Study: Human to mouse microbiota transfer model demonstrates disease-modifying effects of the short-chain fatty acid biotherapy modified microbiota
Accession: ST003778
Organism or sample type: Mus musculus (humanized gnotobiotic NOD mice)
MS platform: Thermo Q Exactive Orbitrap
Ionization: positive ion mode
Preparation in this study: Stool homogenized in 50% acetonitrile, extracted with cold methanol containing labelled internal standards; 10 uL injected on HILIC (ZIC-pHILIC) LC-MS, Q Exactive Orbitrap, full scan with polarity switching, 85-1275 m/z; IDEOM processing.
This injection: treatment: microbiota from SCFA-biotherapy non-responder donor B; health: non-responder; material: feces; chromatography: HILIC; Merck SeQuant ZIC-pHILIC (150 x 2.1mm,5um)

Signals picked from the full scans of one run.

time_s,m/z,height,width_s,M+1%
1257,270.1444,3.3e6,18,-
1257,359.2013,2.3e6,16,-
1257,402.2222,1.9e6,8,-
1257,336.1736,1.2e6,19,-
1258,362.2042,4.6e6,14,-
1258,205.1553,4.4e6,13,-
1258,137.6103,1.9e6,13,-
1258,431.2518,1.4e6,9,-
1258,258.1449,1.2e6,22,-
1259,123.0919,4.5e6,42,-
1259,323.1601,3.9e6,15,-
1259,266.1485,3.8e6,13,-
1259,527.2723,1.8e6,10,-
1259,284.1602,1.4e6,14,-
1260,341.1712,4.4e6,19,21
1260,327.2038,1.9e6,9,-
1260,274.2130,1.2e6,12,-
1260,464.2355,2.0e6,12,-
1260,455.2432,1.3e6,11,-
1260,265.1186,1.1e6,24,-
1261,224.1409,3.3e6,14,12
1261,442.2193,1.2e6,18,-
1262,384.2259,4.1e6,23,-
1262,373.1975,3.5e6,16,-
1262,444.2345,1.8e6,12,31
1263,416.2045,5.6e6,34,-
1263,429.2464,3.0e6,20,20
1263,262.1555,2.8e6,29,-
1263,224.1303,2.6e6,19,-
1264,435.1973,1.3e6,13,-
1265,389.2134,1.7e6,12,-
1266,130.0866,1.7e6,47,-
1267,190.1638,1.9e6,13,-
1268,297.1449,2.6e6,28,24
1269,209.1291,4.8e6,19,15
1269,288.1641,2.5e6,20,-
1269,409.1641,1.8e6,14,27
1269,286.6618,1.5e6,22,-
1269,283.1291,1.3e6,8,-
1270,340.1874,5.3e6,13,17
1270,325.1881,2.4e6,18,17
1270,327.1555,2.0e6,36,-
1270,308.1610,1.4e6,15,-
1270,254.6481,1.1e6,15,-
1271,383.1940,3.6e6,16,-
1271,244.1655,1.9e6,17,-
1271,426.1975,1.4e6,23,-
1271,208.1186,1.2e6,31,-
1271,387.2495,1.1e6,23,-
1272,359.1817,3.9e6,47,-
1272,386.1920,2.6e6,17,-
1272,239.1195,1.8e6,14,-
1272,324.1563,1.4e6,12,-
1273,279.1548,2.2e6,23,-
1273,273.1565,2.0e6,12,-
1273,317.0976,2.0e6,17,-
1273,338.1713,1.1e6,25,-
1274,92.0707,2.0e6,20,-
1274,387.1761,1.6e6,25,-
1274,230.1503,1.6e6,17,-
1275,368.1819,2.5e6,17,-
1275,375.1752,2.5e6,33,-
1275,287.2446,2.0e6,67,-
1276,425.1919,5.0e6,23,-
1276,465.2090,2.0e6,15,32
1276,164.0673,1.2e6,79,-
1277,404.2023,3.2e6,11,-
1277,347.1941,3.1e6,19,-
1277,296.1610,2.6e6,17,25
1277,275.1511,2.0e6,19,-
1277,106.0865,1.3e6,20,-
1278,166.1078,2.0e6,35,-
1278,429.1874,1.7e6,24,34
1279,136.0971,2.4e6,22,-
1279,202.1444,1.4e6,22,-
1279,480.2304,1.3e6,17,-
1279,188.1400,1.1e6,18,-
1280,163.1081,2.7e6,14,-
1280,437.2251,2.1e6,18,-
1281,442.1995,3.2e6,12,24
1281,141.0512,1.5e6,379,-
1281,256.1384,1.2e6,28,-
1282,415.1719,3.3e6,26,13
1282,331.1498,3.2e6,23,17
1283,416.1551,3.6e6,17,23
1283,327.2033,2.5e6,19,-
1283,357.1657,2.4e6,20,-
1283,359.1622,1.6e6,16,-
1284,381.1874,4.6e6,23,-
1284,214.1555,1.3e6,18,-
1285,437.1403,3.0e6,19,26
1285,407.2034,2.1e6,14,22
1285,405.1869,1.3e6,42,-
1286,360.1783,3.6e6,9,-
1286,341.1339,1.2e6,14,37
1287,115.0868,1.6e6,11,-
1288,116.0708,5.4e6,13,-
1288,259.1407,2.2e6,21,-
1289,247.1854,3.6e6,15,-
1289,236.1763,2.0e6,19,-
